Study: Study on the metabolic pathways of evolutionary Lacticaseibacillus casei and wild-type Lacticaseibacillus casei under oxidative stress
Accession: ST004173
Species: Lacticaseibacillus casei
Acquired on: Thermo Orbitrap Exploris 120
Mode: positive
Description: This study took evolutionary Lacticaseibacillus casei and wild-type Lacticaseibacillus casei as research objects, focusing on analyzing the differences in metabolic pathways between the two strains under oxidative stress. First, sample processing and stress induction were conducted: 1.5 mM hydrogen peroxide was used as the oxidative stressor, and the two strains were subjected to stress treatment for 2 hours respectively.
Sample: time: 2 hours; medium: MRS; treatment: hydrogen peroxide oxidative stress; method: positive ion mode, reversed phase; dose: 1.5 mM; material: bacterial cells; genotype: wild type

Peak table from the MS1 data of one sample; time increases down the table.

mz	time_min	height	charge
496.364	7.06	3.2e6	-
898.650	7.07	3.1e6	1
853.589	7.07	3.1e6	1
716.492	7.07	2.4e6	1
96.736	7.07	2.1e6	-
562.431	7.07	3.4e6	-
91.844	7.08	2.1e6	-
336.290	7.08	3.7e6	1
89.507	7.09	4.5e6	-
854.623	7.09	3.7e6	1
809.563	7.09	3.0e6	1
518.405	7.09	2.8e6	1
474.379	7.09	2.6e6	1
918.673	7.10	7.8e6	1
672.469	7.10	4.5e6	1
923.629	7.10	4.3e6	-
86.952	7.10	2.2e6	-
110.020	7.10	6.5e6	-
677.424	7.10	2.1e6	1
810.598	7.11	3.8e6	1
86.952	7.12	2.8e6	-
144.982	7.12	4.1e6	-
765.536	7.12	3.3e6	1
82.060	7.13	2.5e6	-
628.442	7.13	6.8e6	1
633.398	7.13	4.3e6	1
766.571	7.13	3.7e6	1
721.510	7.13	3.5e6	1
924.628	7.13	2.7e6	1
844.687	7.13	2.6e6	1
626.456	7.13	2.1e6	-
874.646	7.14	1.1e7	1
584.416	7.14	8.8e6	1
589.371	7.14	8.7e6	1
879.602	7.14	6.0e6	-
87.055	7.14	3.3e6	-
337.274	7.14	2.6e6	-
568.421	7.15	2.0e6	1
619.528	7.15	1.9e6	-
496.363	7.16	1.1e7	1
540.390	7.16	1.0e7	1
677.483	7.16	3.0e6	1
524.395	7.16	2.7e6	1
722.545	7.16	2.3e6	1
457.293	7.17	1.4e7	1
452.337	7.17	5.6e6	1
880.602	7.17	4.3e6	-
101.071	7.18	1.2e7	-
124.087	7.18	9.1e6	-
633.455	7.18	2.1e6	1
691.549	7.19	1.4e7	1
830.620	7.19	1.1e7	1
835.576	7.19	6.7e6	1
686.593	7.19	4.6e6	1
247.167	7.19	4.1e6	1
217.105	7.19	2.3e6	-
719.580	7.19	2.1e6	1
885.553	7.19	2.0e6	-
74.096	7.20	6.2e6	-
841.528	7.20	2.2e6	1
606.457	7.21	1.4e7	1
611.413	7.21	1.1e7	1
680.481	7.21	2.9e6	1
473.399	7.22	2.1e6	-
567.387	7.23	8.5e6	1
562.431	7.23	7.0e6	1
112.520	7.23	1.9e6	-
518.405	7.24	3.8e6	1
523.361	7.24	6.4e6	1
474.379	7.24	3.3e6	1
224.128	7.25	7.4e6	-
479.335	7.25	7.2e6	1
791.550	7.25	5.7e6	-
435.308	7.25	5.4e6	1
628.441	7.25	2.3e6	1
797.501	7.25	2.1e6	-
430.353	7.25	2.0e6	-
786.595	7.26	1.1e7	1
792.550	7.26	4.6e6	1
663.454	7.26	3.1e6	-
118.086	7.27	1.5e7	1
589.371	7.27	3.1e6	-
584.416	7.28	2.9e6	1
641.435	7.28	2.2e6	-
112.520	7.28	3.5e6	-
496.364	7.28	3.3e6	1
545.345	7.29	4.6e6	1
540.390	7.29	3.1e6	1
501.319	7.29	5.7e6	1
748.523	7.30	2.4e6	-
643.912	7.30	2.0e6	2
457.293	7.30	4.3e6	1
747.524	7.30	3.0e6	-
452.337	7.30	2.6e6	-
884.632	7.30	2.1e6	1
742.569	7.31	5.2e6	1
100.510	7.31	7.8e6	-
223.988	7.32	7.1e6	-
621.899	7.32	2.3e6	2
830.031	7.32	2.2e6	2
